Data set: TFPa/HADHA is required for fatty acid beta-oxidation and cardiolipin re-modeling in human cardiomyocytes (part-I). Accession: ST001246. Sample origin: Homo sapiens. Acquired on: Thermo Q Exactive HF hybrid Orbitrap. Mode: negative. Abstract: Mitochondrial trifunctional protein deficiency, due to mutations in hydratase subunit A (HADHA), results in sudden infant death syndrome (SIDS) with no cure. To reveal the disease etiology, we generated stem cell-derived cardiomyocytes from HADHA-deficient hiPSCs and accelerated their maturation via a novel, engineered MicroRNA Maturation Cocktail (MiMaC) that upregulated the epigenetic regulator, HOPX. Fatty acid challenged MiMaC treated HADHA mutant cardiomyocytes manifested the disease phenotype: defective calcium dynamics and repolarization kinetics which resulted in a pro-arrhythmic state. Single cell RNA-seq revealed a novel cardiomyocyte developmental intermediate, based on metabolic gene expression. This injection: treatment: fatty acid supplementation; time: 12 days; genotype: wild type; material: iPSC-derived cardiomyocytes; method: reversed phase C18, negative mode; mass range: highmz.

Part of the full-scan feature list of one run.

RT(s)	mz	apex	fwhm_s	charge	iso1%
293	1642.1107	1.2e5	5	1	87
293	1540.1398	8.6e4	2	1	79
293	1678.1258	6.9e4	3	1	93
293	1544.0825	5.5e4	3	-	-
293	1945.8985	8.5e4	4	-	-
293	1727.1242	1.9e4	2	1	104
293	1907.3834	1.8e4	3	1	87
293	1671.1417	1.1e5	2	1	101
293	1972.4073	8.6e4	3	1	41
293	1680.1367	8.3e4	2	1	77
293	1618.1011	8.0e4	2	-	-
293	1666.1241	6.5e4	1	1	82
293	1554.0890	6.3e4	3	1	86
293	1538.1270	5.2e4	2	1	80
293	1997.4154	5.0e4	3	1	32
293	1703.1310	4.6e4	2	-	-
293	1447.0715	4.0e4	4	1	51
293	1545.0841	3.9e4	3	-	-
293	1730.1531	3.8e4	2	1	101
293	1603.1151	3.5e4	2	1	71
293	1566.1606	3.5e4	1	1	83
293	1653.1159	3.1e4	2	-	-
293	1616.1044	2.6e4	2	1	99
293	1716.1404	2.6e4	2	1	132
293	1531.0753	2.1e4	2	-	-
293	1490.1272	1.8e4	2	1	118
293	1660.1523	1.1e5	2	1	112
293	1971.9053	1.0e5	3	1	53
293	1946.3973	9.6e4	3	1	79
293	1516.1441	4.9e4	2	1	92
293	1693.1454	4.2e4	2	1	74
293	1630.1196	3.7e4	2	1	80
293	1985.9156	3.4e4	2	-	-
293	1997.9160	3.3e4	2	1	23
293	1279.9970	2.0e4	13	-	-
293	1521.1671	1.9e4	1	-	-
294	1947.9042	5.7e4	6	-	-
294	1707.1584	5.5e4	3	1	66
294	1614.1506	2.8e4	3	-	-
294	1985.4156	5.5e4	2	1	45
295	1505.0747	1.1e5	3	1	48
295	1946.9004	8.5e4	3	-	-
295	1551.1172	1.2e5	5	1	57
295	1431.0419	3.1e4	5	1	57
295	1519.1515	2.4e4	4	-	-
295	1429.0254	2.2e4	5	1	73
295	1282.0108	2.2e4	1	-	-
295	1733.1324	2.2e4	5	1	47
295	1573.8939	3.0e4	3	-	-
295	1556.6266	1.9e4	3	-	-
295	1502.1194	1.9e4	2	-	-
296	1921.8943	1.0e5	4	-	-
296	1920.8924	4.5e4	5	-	-
296	1897.3833	3.5e4	2	1	45
296	1895.8776	1.9e4	3	2	172
296	1896.8898	4.2e4	3	1	65
296	1533.1635	7.8e4	3	1	93
296	1530.6107	5.6e4	2	1	55
296	1574.3795	3.9e4	3	1	94
296	1555.6213	2.8e4	3	2	104
296	1274.0053	2.1e4	3	1	83
296	1921.3892	9.6e4	4	1	111
296	1553.0942	4.1e4	6	-	-
296	1659.1440	2.9e4	5	-	-
297	1546.3395	2.2e4	2	-	-
297	1512.1184	1.8e4	1	-	-
297	1778.7175	1.8e4	1	2	214
297	1446.0531	3.1e4	3	-	-
297	1399.9380	2.5e4	3	-	-
297	1628.1059	5.4e4	1	1	144
297	1400.9451	3.9e4	2	2	91
297	1299.7788	3.2e4	4	1	74
298	1478.0217	1.3e5	3	1	97
298	1922.8995	1.1e5	4	1	61
298	1923.3991	7.1e4	2	1	46
298	1474.0359	7.1e4	3	1	72
298	1424.0238	6.9e4	3	1	82
298	1506.1202	3.9e4	2	-	-
298	1593.0974	2.1e4	3	-	-
298	1320.8885	2.1e4	3	-	-
298	1466.1148	2.0e4	1	1	95
298	1398.0019	1.9e4	2	-	-
298	1400.4422	4.9e4	3	1	74
298	1500.2996	5.4e4	3	1	91
299	1562.0638	7.2e4	2	1	89
299	1532.0921	6.9e4	3	-	-
299	1520.0806	6.5e4	7	1	87
299	1668.1463	3.9e4	2	1	71
299	1362.9358	3.8e4	4	1	94
299	1499.8488	3.7e4	2	1	92
299	1494.0641	3.5e4	2	1	91
299	1682.1540	3.1e4	4	1	129
299	1247.7998	2.8e4	4	1	56
299	1449.0970	2.7e4	3	-	-
299	1396.0730	2.5e4	2	1	100
299	1483.0743	2.2e4	1	-	-
299	1399.0061	2.2e4	2	-	-
299	1640.1232	1.8e4	2	1	104
299	1948.4158	6.9e4	2	1	74
299	1616.1119	5.8e4	2	-	-
299	1948.9139	5.8e4	3	1	54
299	1583.1157	4.4e4	5	-	-
299	1637.1548	2.7e4	3	-	-
299	1671.0987	2.6e4	1	-	-
299	1413.4464	2.1e4	2	2	100
299	1673.1536	1.8e4	3	1	134
300	1694.1567	5.3e4	2	1	113
300	1676.1908	5.2e4	2	1	102
300	1960.9197	4.6e4	2	2	173
300	1973.9194	2.3e4	1	1	71
300	1662.1746	2.3e4	2	1	104
300	1973.4166	2.0e4	2	1	78
300	1986.4205	2.0e4	1	2	124
300	1565.0980	9.5e4	4	1	89
300	1603.1473	6.7e4	2	-	-
300	1708.1736	4.6e4	2	1	124
300	1644.1201	3.2e4	3	-	-
300	1636.1520	2.6e4	4	-	-
300	1364.9396	2.1e4	3	-	-
300	1670.0956	1.9e4	1	1	115
301	1563.1471	2.9e4	2	-	-
301	1454.0174	2.4e4	4	1	90
301	1282.8359	4.0e4	4	1	30
301	1617.1000	4.8e4	5	1	74
301	1466.0477	3.4e4	4	1	47
302	1281.8323	1.2e5	4	-	-
302	1253.8132	1.0e5	3	1	67
302	1484.0693	7.4e4	3	1	81
302	1284.0460	6.9e4	2	-	-
302	1440.0172	2.5e4	4	-	-
302	1298.0439	2.4e4	3	-	-
302	1629.1081	3.3e4	2	-	-
302	1655.1218	2.3e4	6	-	-
303	1273.0202	1.3e5	3	1	90
303	1472.0709	1.2e5	2	1	88
303	1502.0149	8.2e4	2	1	88
303	1536.0557	6.3e4	2	1	104
303	1602.0727	5.0e4	2	-	-
303	1439.0127	3.4e4	3	-	-
303	1526.0388	3.2e4	2	1	112
303	1627.0729	2.2e4	1	1	139
303	1430.0238	8.3e4	2	1	81
303	1462.0260	6.5e4	2	1	107
303	1563.0726	3.8e4	3	1	58
303	1223.0051	3.1e4	3	-	-
303	1456.0765	2.3e4	2	1	96
303	1654.1118	2.3e4	3	-	-
303	1535.0295	2.3e4	2	-	-
303	1612.0951	7.2e4	1	-	-
303	1614.0883	5.2e4	1	1	63
304	1562.0751	3.8e4	3	-	-
304	1484.0878	2.5e4	2	-	-
304	1569.1290	8.3e4	4	-	-
304	1657.1565	2.1e4	8	-	-
304	1224.0087	2.9e4	3	1	42
304	1255.0094	1.9e4	3	1	93
305	1676.1479	8.4e4	3	1	88
305	1658.1421	5.9e4	3	1	96
305	1935.9125	4.6e4	2	1	31
305	1691.1679	6.9e4	3	1	62
305	1672.1557	4.5e4	3	1	105
305	1665.1651	3.9e4	3	1	96
305	1945.4180	3.8e4	3	1	50
305	1517.1135	2.8e4	3	-	-
305	1542.6222	2.7e4	3	2	170
305	1939.9127	2.1e4	3	1	59
305	1942.9114	4.0e4	2	2	228
305	1936.4163	3.6e4	2	1	37
305	1924.9031	1.9e4	3	2	116
305	1959.4155	2.7e4	3	1	130
306	1652.1884	8.6e4	4	1	85
306	1588.1467	8.5e4	4	1	69
306	1560.6315	7.5e4	2	2	127
306	1571.1425	7.2e4	3	-	-
306	1690.1642	6.3e4	3	-	-
306	1516.1027	5.2e4	2	-	-
306	1933.9078	4.5e4	2	2	150
306	1947.4147	4.4e4	3	-	-
306	1695.1630	4.3e4	4	1	55
306	1488.0561	4.3e4	5	1	104
306	1683.1810	3.9e4	3	1	93
306	1951.9178	3.8e4	3	2	204
306	1305.8032	2.8e4	4	1	79
306	1249.0200	2.8e4	2	1	78
306	1576.6354	2.6e4	2	-	-
306	1945.9172	2.4e4	3	1	122
306	1981.4258	1.8e4	2	-	-
306	1585.1300	9.5e4	4	-	-
306	1551.6258	7.3e4	2	2	133
306	1456.0391	4.7e4	1	-	-
306	1961.9241	3.7e4	3	1	45
306	1708.1777	3.2e4	4	1	92
306	1585.6388	3.1e4	2	1	96
306	1458.0541	2.9e4	1	-	-
306	1966.9285	2.3e4	3	1	92
306	1958.9206	1.9e4	2	1	132
306	1519.0944	1.7e4	5	1	64
306	1969.9279	3.8e4	4	-	-
306	1564.6331	6.1e4	2	2	158
306	1615.1651	5.1e4	3	-	-
306	1569.6373	3.3e4	3	1	72
306	1962.4255	2.4e4	3	-	-
306	1958.4252	2.4e4	2	-	-
306	1876.2805	2.0e4	2	1	115
306	1589.6406	1.7e4	1	1	103
307	1538.0963	1.2e5	3	1	95
307	1296.0449	6.9e4	3	1	90
307	1322.0617	6.0e4	2	1	83
307	1567.1273	5.2e4	5	-	-
307	1694.1578	4.6e4	4	-	-
307	1353.9263	4.1e4	3	1	88
307	1490.0575	3.9e4	4	-	-
307	1948.4188	3.8e4	3	-	-
307	1577.6401	3.7e4	3	1	58
307	1960.9226	3.5e4	4	-	-
307	1966.4286	3.4e4	3	-	-
307	1894.2918	3.3e4	2	1	108
307	1239.8413	2.8e4	2	1	80
307	1658.1623	2.7e4	1	-	-
307	1970.4297	2.7e4	3	1	41
307	1978.9295	2.5e4	3	1	52
307	1518.0920	2.4e4	3	-	-
307	1555.6274	2.1e4	2	1	91
307	1311.8847	2.1e4	2	1	72
307	1501.1472	2.0e4	2	1	140
307	1442.1064	6.6e4	2	1	85
307	1644.1795	4.9e4	1	-	-
307	1573.6386	4.9e4	2	1	82
307	1545.1186	2.9e4	3	-	-
307	1970.9297	2.7e4	2	1	72
307	1981.9276	2.4e4	3	1	74
307	1982.4322	2.3e4	4	-	-
307	1698.1705	1.8e4	4	1	109
307	1251.7936	1.8e4	3	1	94
307	1514.0677	1.0e5	5	-	-
307	1456.0689	5.3e4	2	1	113
307	1387.0618	4.7e4	2	1	86
307	1264.8666	2.4e4	3	1	103
307	1568.6333	2.1e4	2	-	-
307	1517.0782	2.8e4	3	-	-
308	1589.0988	3.0e4	2	-	-
308	1684.1432	2.0e4	1	-	-
308	1564.1165	9.5e4	4	-	-
308	1504.0316	5.8e4	2	1	83
308	1264.0200	3.6e4	2	1	70
308	1792.2330	3.4e4	2	1	91
308	1716.1818	3.1e4	4	1	92
308	1902.2976	2.3e4	2	1	109
308	1614.1076	8.3e4	2	1	93
308	1703.1687	5.1e4	4	-	-
308	1552.0400	2.5e4	2	1	143
308	1973.9297	2.1e4	5	-	-
308	1688.1443	2.0e4	3	-	-
308	1696.1398	1.9e4	2	1	91
309	1725.1897	2.4e4	3	1	88
309	1646.1776	1.3e5	3	-	-
309	1710.1714	4.3e4	3	1	100
309	1728.1793	3.2e4	3	-	-
309	1647.1804	1.2e5	3	1	73
309	1654.1851	4.0e4	6	1	65
309	1724.1866	2.8e4	3	-	-
309	1720.1819	2.7e4	4	-	-
309	1714.1628	2.0e4	3	1	61
309	1641.1713	2.0e4	2	-	-
310	1482.0879	7.0e4	3	-	-
310	1702.1698	4.7e4	5	-	-
310	1294.0303	4.3e4	3	1	85
310	1729.1823	3.0e4	3	1	68
310	1591.1183	2.4e4	3	-	-
310	1689.1710	2.1e4	1	-	-
310	1974.4330	1.8e4	5	-	-
310	1742.1983	1.7e4	3	1	96
310	1664.1839	5.5e4	3	1	74
310	1687.1771	5.0e4	2	-	-
310	1718.1838	2.7e4	5	-	-
310	1721.1764	1.9e4	3	1	69
310	1974.9350	1.9e4	5	-	-
310	1672.1571	2.0e4	2	-	-
310	1679.1846	4.9e4	3	1	69
310	1704.1751	4.3e4	4	1	83
310	1700.1873	3.3e4	2	1	109
310	1592.1687	1.2e5	2	1	98
310	1578.1103	1.2e5	3	1	95
310	1686.1740	5.1e4	2	-	-
310	1653.1777	4.8e4	1	-	-
310	1962.4367	1.9e4	2	1	71
310	1663.1845	7.2e4	4	-	-
310	1688.1774	3.4e4	2	-	-
310	1693.1824	2.2e4	2	1	102
310	1674.1764	2.2e4	2	1	80
310	1589.1241	2.0e4	2	-	-
310	1529.1396	1.7e4	2	-	-
310	1315.8098	1.7e4	3	1	86
311	1584.1445	1.2e5	9	-	-
311	1678.1858	5.8e4	2	-	-
311	1543.1469	4.3e4	3	1	104
311	1255.7899	3.7e4	3	1	72
311	1719.1832	2.6e4	4	-	-
311	1554.1544	1.1e5	2	1	97
311	1464.8968	2.8e4	3	1	85
311	1298.8395	2.6e4	3	-	-
311	1676.1866	4.7e4	2	1	90
311	1681.1549	1.8e4	2	-	-
311	1683.1833	2.3e4	2	1	109
311	1615.1186	3.5e4	2	-	-
311	1654.1061	2.0e4	1	-	-
311	1546.0836	5.3e4	1	1	91
311	1297.8357	3.7e4	3	-	-
311	1577.0971	2.6e4	3	-	-
312	1575.1024	5.3e4	1	-	-
312	1535.0389	4.8e4	2	1	88
312	1588.0888	3.4e4	1	1	85
312	1247.0118	2.7e4	2	1	37
312	1511.0273	2.6e4	2	-	-
312	1479.9809	1.9e4	6	1	35
312	1338.9268	1.9e4	2	-	-
312	1561.0653	1.7e4	1	-	-
312	1480.0735	4.5e4	2	1	108
312	1504.0653	2.3e4	1	1	66
312	1486.0269	2.2e4	2	1	105
312	1563.0837	1.2e5	4	-	-
312	1738.7117	4.5e4	2	-	-
312	1343.8156	4.0e4	3	1	85
312	1550.0113	3.1e4	2	1	84
312	1600.1177	2.5e4	4	-	-
312	1295.8696	2.1e4	5	-	-
313	1544.0001	5.7e4	3	1	105
313	1639.1090	3.5e4	2	1	94
313	1439.0303	2.8e4	3	-	-
313	1737.7055	2.1e4	1	-	-
313	1752.2333	2.9e4	2	-	-
313	1308.8336	2.6e4	2	-	-
313	1234.7955	2.4e4	1	-	-
313	1396.0115	1.2e5	2	1	121
313	1496.0604	1.1e5	3	1	74
313	1447.2081	1.1e5	3	1	47
313	1562.0770	1.0e5	4	-	-
313	1520.1247	9.4e4	2	-	-
313	1440.0843	8.4e4	4	1	141
313	1335.9119	7.2e4	5	1	88
313	1445.7591	7.0e4	3	1	76
313	1246.8563	6.4e4	5	-	-
313	1485.1374	5.1e4	4	1	54
313	1598.1191	4.6e4	3	1	95
313	1294.8688	4.5e4	3	-	-
313	1715.6765	4.0e4	1	2	223
313	1557.1971	3.9e4	2	1	117
313	1262.0330	3.4e4	3	-	-
313	1632.1603	3.1e4	1	-	-
313	1627.9575	2.9e4	3	-	-
313	1739.2210	2.9e4	1	-	-
313	1436.0980	2.8e4	3	1	124
313	1446.8649	1.1e5	2	-	-
313	1221.8261	9.0e4	3	1	88
313	1446.3090	7.2e4	2	1	97
313	1614.1714	6.5e4	1	-	-
314	1432.0182	4.1e4	3	-	-
314	1445.0360	7.1e4	2	-	-
314	1716.6859	7.1e4	3	-	-
314	1717.1884	5.4e4	2	-	-
314	1719.2251	5.2e4	1	2	163
314	1360.9384	3.8e4	3	-	-
314	1646.2059	3.6e4	3	-	-
314	1293.8665	3.0e4	5	-	-
314	1751.2252	2.2e4	3	-	-
314	1251.7933	4.0e4	3	1	36
314	1707.2182	2.8e4	1	2	111
314	1626.9383	1.8e4	4	-	-
314	1260.0222	6.1e4	3	1	89
314	1431.0195	4.9e4	2	-	-
314	1292.0531	4.1e4	2	-	-
315	1959.3214	8.0e4	3	1	125
315	1337.9181	5.2e4	2	-	-
315	1992.4142	5.2e4	2	1	133
315	1460.0495	4.9e4	2	-	-
315	1751.7197	4.3e4	3	-	-
315	1521.1212	4.0e4	3	-	-
315	1729.1886	3.7e4	3	-	-
315	1462.0513	2.9e4	1	-	-
315	1966.3974	1.9e4	3	-	-
315	1466.0994	1.2e5	2	1	119
315	1484.1421	9.7e4	4	-	-
315	1472.2679	7.4e4	3	-	-
315	1588.0897	4.0e4	2	1	127
315	1249.8508	3.7e4	5	-	-
315	1210.7389	3.3e4	2	-	-
315	1732.2290	2.9e4	2	2	166
315	1579.9784	2.8e4	6	-	-
316	1602.2127	7.2e4	1	-	-
316	1662.2049	6.0e4	3	1	94
316	1487.0659	5.4e4	2	-	-
316	1506.1926	5.4e4	3	1	83
316	1967.3976	4.3e4	1	-	-
316	1461.0498	3.5e4	3	-	-
316	1615.1102	3.4e4	3	-	-
316	1572.1824	1.3e5	3	1	103
316	1423.0295	1.1e5	5	-	-
316	1319.0713	2.9e4	3	-	-
316	1665.2012	4.2e4	2	-	-
317	1678.2014	1.4e5	2	1	94
